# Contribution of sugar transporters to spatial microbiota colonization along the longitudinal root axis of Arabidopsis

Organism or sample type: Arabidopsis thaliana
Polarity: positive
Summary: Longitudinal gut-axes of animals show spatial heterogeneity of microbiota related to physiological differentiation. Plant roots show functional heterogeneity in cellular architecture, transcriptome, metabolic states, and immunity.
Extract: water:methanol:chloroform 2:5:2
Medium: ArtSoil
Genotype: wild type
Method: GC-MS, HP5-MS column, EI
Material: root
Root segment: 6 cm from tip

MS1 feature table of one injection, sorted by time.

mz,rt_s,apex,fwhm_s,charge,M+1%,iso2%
218.113,1018,2.5e3,2,-,-,-
285.034,1018,2.4e3,2,1,24,-
227.040,1018,1.9e4,2,1,19,9
315.114,1018,1.8e4,2,1,30,-
587.215,1018,1.3e4,2,1,45,26
343.165,1018,1.2e4,2,-,-,-
422.132,1018,9.8e3,2,1,36,20
243.124,1018,8.4e3,1,1,28,-
407.108,1018,7.5e3,2,1,35,23
191.099,1018,6.3e3,2,1,23,12
217.111,1018,5.8e3,2,-,-,-
344.164,1018,5.7e3,2,-,-,-
369.127,1018,5.6e3,2,-,-,-
271.127,1018,4.4e3,2,1,29,14
317.135,1018,3.5e3,1,-,-,-
345.156,1018,3.3e3,2,-,-,-
308.077,1018,3.1e3,2,1,26,-
81.036,1018,3.0e3,2,1,11,-
387.156,1018,2.9e3,2,-,-,-
370.132,1018,2.9e3,2,-,-,-
281.062,1018,2.4e3,19,1,26,-
433.221,1018,2.4e3,2,-,-,-
389.141,1018,2.3e3,2,1,23,-
497.162,1019,3.6e3,2,1,47,26
305.153,1019,3.0e3,2,-,-,-
179.095,1020,2.5e3,2,-,-,-
414.221,1020,1.3e4,2,1,35,16
325.152,1020,3.3e3,1,-,-,-
156.088,1020,3.8e3,2,-,-,-
127.029,1020,2.7e3,80,-,-,-
395.198,1024,6.2e3,2,-,-,-
191.098,1024,4.2e3,2,1,23,10
235.125,1024,4.0e3,1,1,23,-
130.072,1024,3.8e3,2,-,-,-
230.112,1024,3.1e3,2,-,-,-
396.196,1024,3.1e3,2,1,31,-
366.195,1024,3.0e3,2,-,-,-
245.111,1024,2.8e3,2,-,-,-
129.072,1024,2.4e3,4,-,-,-
103.061,1024,2.0e4,2,1,11,-
